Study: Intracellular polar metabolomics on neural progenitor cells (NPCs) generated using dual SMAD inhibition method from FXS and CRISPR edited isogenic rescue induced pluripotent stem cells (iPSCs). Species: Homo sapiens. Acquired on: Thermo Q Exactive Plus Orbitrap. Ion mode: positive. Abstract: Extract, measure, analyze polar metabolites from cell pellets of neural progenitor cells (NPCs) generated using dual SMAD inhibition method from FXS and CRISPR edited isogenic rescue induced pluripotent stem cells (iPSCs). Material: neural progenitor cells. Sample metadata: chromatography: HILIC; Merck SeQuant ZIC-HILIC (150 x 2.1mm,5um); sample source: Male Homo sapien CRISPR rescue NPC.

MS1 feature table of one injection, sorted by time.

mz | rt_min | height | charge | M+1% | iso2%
126.066 | 14.46 | 5.5e4 | - | - | -
212.084 | 14.46 | 5.2e4 | - | - | -
126.128 | 14.46 | 4.2e4 | - | - | -
221.092 | 14.46 | 3.5e4 | - | - | -
174.149 | 14.46 | 3.3e4 | - | - | -
118.082 | 14.51 | 7.5e4 | - | - | -
269.211 | 14.51 | 5.0e4 | - | - | -
179.118 | 14.51 | 3.8e4 | - | - | -
136.056 | 14.53 | 4.4e4 | - | - | -
147.068 | 14.53 | 3.6e4 | - | - | -
142.134 | 14.56 | 4.1e4 | - | - | -
245.113 | 14.56 | 3.8e4 | - | - | -
227.102 | 14.56 | 3.7e4 | - | - | -
167.093 | 14.58 | 4.5e4 | - | - | -
188.139 | 14.58 | 3.9e4 | - | - | -
180.113 | 14.58 | 3.5e4 | - | - | -
119.086 | 14.61 | 1.3e5 | - | - | -
178.035 | 14.61 | 4.4e4 | - | - | -
127.087 | 14.63 | 5.2e5 | - | - | -
150.027 | 14.63 | 4.4e4 | - | - | -
346.982 | 14.63 | 3.8e4 | - | - | -
205.086 | 14.63 | 3.4e4 | - | - | -
91.054 | 14.65 | 8.2e4 | - | - | -
123.052 | 14.65 | 5.0e4 | - | - | -
116.118 | 14.65 | 4.1e4 | - | - | -
176.070 | 14.65 | 3.5e4 | - | - | -
178.086 | 14.68 | 4.9e4 | - | - | -
89.055 | 14.70 | 4.5e4 | - | - | -
186.112 | 14.70 | 4.3e4 | - | - | -
316.189 | 14.70 | 3.7e4 | - | - | -
192.065 | 14.70 | 3.7e4 | - | - | -
365.206 | 14.70 | 3.6e4 | - | - | -
202.155 | 14.70 | 3.5e4 | - | - | -
231.181 | 14.70 | 3.4e4 | - | - | -
140.118 | 14.73 | 5.2e5 | - | - | -
88.073 | 14.73 | 8.9e4 | - | - | -
149.013 | 14.73 | 5.6e4 | - | - | -
133.101 | 14.73 | 4.7e4 | - | - | -
122.060 | 14.73 | 4.1e4 | - | - | -
179.118 | 14.73 | 3.7e4 | - | - | -
146.980 | 14.75 | 7.1e5 | 1 | 6 | -
146.137 | 14.75 | 4.1e4 | - | - | -
103.123 | 14.75 | 4.1e4 | - | - | -
126.128 | 14.75 | 3.2e4 | - | - | -
230.102 | 14.75 | 2.9e4 | - | - | -
127.087 | 14.78 | 5.3e5 | - | - | -
137.107 | 14.78 | 5.4e4 | - | - | -
255.155 | 14.78 | 4.3e4 | - | - | -
215.157 | 14.78 | 4.0e4 | - | - | -
206.081 | 14.78 | 3.8e4 | - | - | -
313.175 | 14.78 | 3.4e4 | - | - | -
91.054 | 14.80 | 8.6e4 | - | - | -
158.117 | 14.80 | 5.1e4 | - | - | -
136.067 | 14.80 | 4.8e4 | - | - | -
154.097 | 14.80 | 4.8e4 | - | - | -
163.075 | 14.80 | 3.8e4 | - | - | -
240.142 | 14.80 | 3.7e4 | - | - | -
126.103 | 14.82 | 2.9e5 | - | - | -
88.079 | 14.82 | 7.9e4 | - | - | -
118.090 | 14.82 | 7.0e4 | - | - | -
110.073 | 14.82 | 5.9e4 | - | - | -
360.150 | 14.82 | 4.9e4 | - | - | -
710.076 | 14.82 | 4.5e4 | - | - | -
180.138 | 14.82 | 4.1e4 | - | - | -
75.094 | 14.82 | 4.1e4 | - | - | -
125.060 | 14.82 | 4.0e4 | - | - | -
192.098 | 14.82 | 3.9e4 | - | - | -
275.091 | 14.82 | 3.4e4 | - | - | -
118.083 | 14.85 | 6.4e4 | - | - | -
239.160 | 14.85 | 5.3e4 | - | - | -
208.133 | 14.85 | 4.2e4 | - | - | -
148.116 | 14.85 | 4.2e4 | - | - | -
183.028 | 14.85 | 3.5e4 | - | - | -
81.070 | 14.87 | 5.5e4 | - | - | -
245.113 | 14.87 | 4.4e4 | - | - | -
124.112 | 14.87 | 4.4e4 | - | - | -
142.134 | 14.87 | 4.0e4 | - | - | -
205.097 | 14.90 | 3.0e4 | - | - | -
156.065 | 14.92 | 4.0e4 | - | - | -
115.095 | 14.92 | 3.9e4 | - | - | -
201.160 | 14.92 | 3.4e4 | - | - | -
196.097 | 14.94 | 4.3e4 | - | - | -
137.107 | 14.94 | 4.3e4 | - | - | -
157.028 | 14.94 | 3.8e4 | - | - | -
198.112 | 14.94 | 3.0e4 | - | - | -
184.108 | 14.97 | 5.0e4 | - | - | -
198.076 | 14.97 | 3.7e4 | - | - | -
115.123 | 14.99 | 8.0e5 | - | - | -
91.055 | 14.99 | 9.9e4 | - | - | -
186.112 | 14.99 | 4.0e4 | - | - | -
174.149 | 14.99 | 3.8e4 | - | - | -
180.066 | 14.99 | 3.7e4 | - | - | -
165.113 | 15.02 | 5.4e4 | - | - | -
147.084 | 15.02 | 4.8e4 | - | - | -
148.108 | 15.02 | 4.4e4 | - | - | -
175.086 | 15.02 | 4.0e4 | - | - | -
174.112 | 15.02 | 3.5e4 | - | - | -
123.060 | 15.04 | 6.3e4 | - | - | -
118.091 | 15.04 | 6.1e4 | - | - | -
136.067 | 15.04 | 5.6e4 | - | - | -
194.093 | 15.04 | 4.6e4 | - | - | -
126.103 | 15.06 | 2.5e5 | - | - | -
101.116 | 15.06 | 5.4e4 | - | - | -
194.129 | 15.06 | 4.3e4 | - | - | -
168.044 | 15.06 | 3.1e4 | - | - | -
174.076 | 15.09 | 5.1e4 | - | - | -
184.097 | 15.09 | 4.4e4 | - | - | -
115.050 | 15.09 | 4.3e4 | - | - | -
152.082 | 15.09 | 4.0e4 | - | - | -
178.134 | 15.09 | 4.0e4 | - | - | -
150.027 | 15.09 | 3.8e4 | - | - | -
317.934 | 15.09 | 3.7e4 | - | - | -
165.070 | 15.11 | 5.3e4 | - | - | -
178.086 | 15.11 | 4.6e4 | - | - | -
115.095 | 15.11 | 3.9e4 | - | - | -
167.107 | 15.11 | 3.0e4 | - | - | -
126.103 | 15.14 | 3.0e5 | - | - | -
710.219 | 15.14 | 6.7e4 | - | - | -
163.144 | 15.14 | 5.6e4 | - | - | -
142.948 | 15.14 | 4.6e4 | - | - | -
122.060 | 15.14 | 4.2e4 | - | - | -
121.076 | 15.14 | 4.0e4 | - | - | -
178.035 | 15.14 | 3.9e4 | - | - | -
272.185 | 15.19 | 4.7e4 | - | - | -
133.134 | 15.19 | 3.2e4 | - | - | -
378.900 | 15.19 | 3.2e4 | - | - | -
118.091 | 15.21 | 6.9e4 | - | - | -
123.059 | 15.21 | 6.6e4 | - | - | -
128.107 | 15.21 | 4.7e4 | - | - | -
313.175 | 15.21 | 3.9e4 | - | - | -
163.075 | 15.21 | 3.7e4 | - | - | -
140.997 | 15.21 | 3.7e4 | - | - | -
88.079 | 15.23 | 8.3e4 | - | - | -
74.099 | 15.23 | 6.1e4 | - | - | -
125.060 | 15.23 | 3.3e4 | - | - | -
142.052 | 15.28 | 5.1e4 | - | - | -
167.093 | 15.28 | 5.1e4 | - | - | -
279.101 | 15.28 | 4.2e4 | - | - | -
334.961 | 15.28 | 4.2e4 | - | - | -
250.176 | 15.28 | 4.1e4 | - | - | -
117.066 | 15.28 | 3.9e4 | - | - | -
156.065 | 15.28 | 3.7e4 | - | - | -
208.133 | 15.28 | 3.4e4 | - | - | -
188.176 | 15.28 | 3.3e4 | - | - | -
103.956 | 15.31 | 5.5e4 | - | - | -
266.123 | 15.31 | 3.3e4 | - | - | -
235.913 | 15.33 | 4.6e4 | - | - | -
175.090 | 15.33 | 4.3e4 | - | - | -
83.015 | 15.33 | 3.8e4 | - | - | -
168.044 | 15.33 | 3.1e4 | - | - | -
225.144 | 15.33 | 3.0e4 | - | - | -
132.089 | 15.35 | 5.4e4 | - | - | -
324.216 | 15.35 | 4.6e4 | - | - | -
192.138 | 15.35 | 4.6e4 | - | - | -
89.055 | 15.35 | 4.3e4 | - | - | -
136.066 | 15.35 | 4.3e4 | - | - | -
212.105 | 15.35 | 4.1e4 | - | - | -
172.169 | 15.35 | 3.9e4 | - | - | -
245.113 | 15.38 | 3.0e4 | - | - | -
91.055 | 15.40 | 9.9e4 | - | - | -
165.113 | 15.40 | 5.2e4 | - | - | -
180.044 | 15.43 | 4.6e4 | - | - | -
75.094 | 15.43 | 4.2e4 | - | - | -
185.165 | 15.43 | 4.0e4 | - | - | -
155.990 | 15.45 | 3.8e4 | - | - | -
164.107 | 15.45 | 3.5e4 | - | - | -
212.105 | 15.47 | 4.7e4 | - | - | -
205.086 | 15.47 | 4.2e4 | - | - | -
231.181 | 15.47 | 3.7e4 | - | - | -
192.098 | 15.47 | 3.5e4 | - | - | -
192.065 | 15.50 | 4.3e4 | - | - | -
234.185 | 15.50 | 4.1e4 | - | - | -
142.134 | 15.50 | 3.9e4 | - | - | -
141.121 | 15.55 | 5.7e4 | - | - | -
123.052 | 15.55 | 4.9e4 | - | - | -
100.040 | 15.55 | 4.8e4 | - | - | -
180.138 | 15.55 | 4.6e4 | - | - | -
196.097 | 15.55 | 4.2e4 | - | - | -
240.142 | 15.55 | 3.7e4 | - | - | -
91.055 | 15.57 | 1.1e5 | - | - | -
118.090 | 15.57 | 7.5e4 | - | - | -
216.087 | 15.57 | 6.4e4 | - | - | -
136.067 | 15.57 | 5.6e4 | - | - | -
266.123 | 15.57 | 3.9e4 | - | - | -
161.071 | 15.60 | 4.8e4 | - | - | -
198.076 | 15.60 | 3.7e4 | - | - | -
149.096 | 15.60 | 3.2e4 | - | - | -
154.050 | 15.62 | 4.6e4 | - | - | -
239.160 | 15.62 | 4.1e4 | - | - | -
194.129 | 15.64 | 4.7e4 | - | - | -
121.076 | 15.64 | 4.0e4 | - | - | -
255.155 | 15.64 | 3.8e4 | - | - | -
208.133 | 15.64 | 3.8e4 | - | - | -
148.116 | 15.64 | 3.7e4 | - | - | -
437.925 | 15.67 | 3.2e4 | - | - | -
97.084 | 15.67 | 3.2e4 | - | - | -
87.056 | 15.69 | 4.3e4 | - | - | -
317.934 | 15.69 | 4.0e4 | - | - | -
175.108 | 15.69 | 3.8e4 | - | - | -
85.029 | 15.69 | 3.2e4 | - | - | -
208.165 | 15.69 | 2.7e4 | - | - | -
259.950 | 15.72 | 5.0e4 | - | - | -
174.112 | 15.72 | 4.2e4 | - | - | -
374.903 | 15.72 | 3.6e4 | - | - | -
206.102 | 15.74 | 5.6e4 | - | - | -
167.093 | 15.74 | 4.2e4 | - | - | -
122.086 | 15.74 | 4.1e4 | - | - | -
173.176 | 15.74 | 3.9e4 | - | - | -
156.065 | 15.74 | 3.9e4 | - | - | -
168.044 | 15.74 | 3.5e4 | - | - | -
115.123 | 15.76 | 8.2e5 | - | - | -
127.087 | 15.76 | 5.5e5 | - | - | -
172.169 | 15.76 | 4.4e4 | - | - | -
102.013 | 15.76 | 4.0e4 | - | - | -
198.112 | 15.76 | 3.4e4 | - | - | -
184.108 | 15.76 | 3.2e4 | - | - | -
136.067 | 15.81 | 5.3e4 | - | - | -
163.144 | 15.81 | 4.4e4 | - | - | -
212.105 | 15.81 | 4.4e4 | - | - | -
127.033 | 15.81 | 3.7e4 | - | - | -
383.217 | 15.84 | 5.0e4 | - | - | -
120.066 | 15.84 | 4.7e4 | - | - | -
134.060 | 15.84 | 3.9e4 | - | - | -
165.113 | 15.84 | 3.9e4 | - | - | -
203.102 | 15.84 | 3.0e4 | - | - | -
122.097 | 15.86 | 4.5e4 | - | - | -
316.190 | 15.86 | 4.2e4 | - | - | -
255.155 | 15.86 | 4.1e4 | - | - | -
115.095 | 15.86 | 3.8e4 | - | - | -
188.139 | 15.86 | 3.6e4 | - | - | -
130.134 | 15.86 | 3.5e4 | - | - | -
126.128 | 15.88 | 3.6e4 | - | - | -
156.042 | 15.91 | 1.9e5 | - | - | -
250.093 | 15.91 | 7.0e4 | - | - | -
197.128 | 15.91 | 5.6e4 | - | - | -
180.138 | 15.91 | 5.4e4 | - | - | -
165.070 | 15.91 | 4.2e4 | - | - | -
175.108 | 15.91 | 4.1e4 | - | - | -
121.076 | 15.91 | 3.3e4 | - | - | -
282.119 | 15.91 | 3.2e4 | - | - | -
334.961 | 15.93 | 3.9e4 | - | - | -
157.028 | 15.93 | 3.7e4 | - | - | -
213.094 | 15.96 | 4.0e4 | - | - | -
210.112 | 15.96 | 3.9e4 | - | - | -
186.112 | 15.96 | 3.8e4 | - | - | -
245.113 | 15.96 | 3.2e4 | - | - | -
110.073 | 15.98 | 5.7e4 | - | - | -
147.084 | 15.98 | 4.6e4 | - | - | -
293.934 | 15.98 | 4.1e4 | - | - | -
174.112 | 15.98 | 3.5e4 | - | - | -
95.061 | 16.00 | 8.0e5 | - | - | -
212.105 | 16.00 | 4.2e4 | - | - | -
378.901 | 16.00 | 4.1e4 | - | - | -
117.139 | 16.00 | 3.9e4 | - | - | -
170.117 | 16.00 | 3.6e4 | - | - | -
148.108 | 16.03 | 4.6e4 | - | - | -
160.116 | 16.03 | 4.5e4 | - | - | -
178.134 | 16.03 | 4.4e4 | - | - | -
194.129 | 16.03 | 3.8e4 | - | - | -
100.112 | 16.05 | 5.8e5 | - | - | -
126.103 | 16.08 | 2.8e5 | - | - | -
184.097 | 16.08 | 4.9e4 | - | - | -
136.056 | 16.08 | 4.7e4 | - | - | -
400.244 | 16.08 | 4.2e4 | - | - | -
103.123 | 16.08 | 3.4e4 | - | - | -
437.925 | 16.10 | 4.7e4 | - | - | -
148.116 | 16.10 | 4.2e4 | - | - | -
171.138 | 16.10 | 3.9e4 | - | - | -
126.128 | 16.10 | 3.8e4 | - | - | -
142.134 | 16.10 | 3.7e4 | - | - | -
212.084 | 16.13 | 4.8e4 | - | - | -
71.061 | 16.13 | 4.3e4 | - | - | -
234.185 | 16.13 | 4.1e4 | - | - | -
116.118 | 16.13 | 4.0e4 | - | - | -
205.086 | 16.13 | 3.8e4 | - | - | -
268.084 | 16.13 | 3.5e4 | - | - | -
122.077 | 16.13 | 3.5e4 | - | - | -
164.107 | 16.13 | 3.1e4 | - | - | -
150.055 | 16.15 | 4.8e4 | - | - | -
115.095 | 16.15 | 3.7e4 | - | - | -
168.044 | 16.15 | 3.3e4 | - | - | -
136.067 | 16.17 | 5.2e4 | - | - | -
142.052 | 16.17 | 4.9e4 | - | - | -
97.085 | 16.17 | 3.4e4 | - | - | -
118.091 | 16.20 | 7.1e4 | - | - | -
335.944 | 16.20 | 4.7e4 | - | - | -
177.095 | 16.20 | 4.3e4 | - | - | -
210.133 | 16.20 | 4.0e4 | - | - | -
173.201 | 16.20 | 3.2e4 | - | - | -
121.076 | 16.22 | 4.3e4 | - | - | -
212.105 | 16.22 | 3.9e4 | - | - | -
157.028 | 16.22 | 3.7e4 | - | - | -
154.050 | 16.22 | 3.6e4 | - | - | -
297.960 | 16.22 | 3.5e4 | - | - | -
74.096 | 16.25 | 1.6e5 | - | - | -
165.070 | 16.25 | 4.6e4 | - | - | -
248.197 | 16.25 | 4.0e4 | - | - | -
163.075 | 16.25 | 3.6e4 | - | - | -
147.055 | 16.29 | 3.9e4 | - | - | -
365.206 | 16.29 | 3.9e4 | - | - | -
126.103 | 16.32 | 2.7e5 | - | - | -
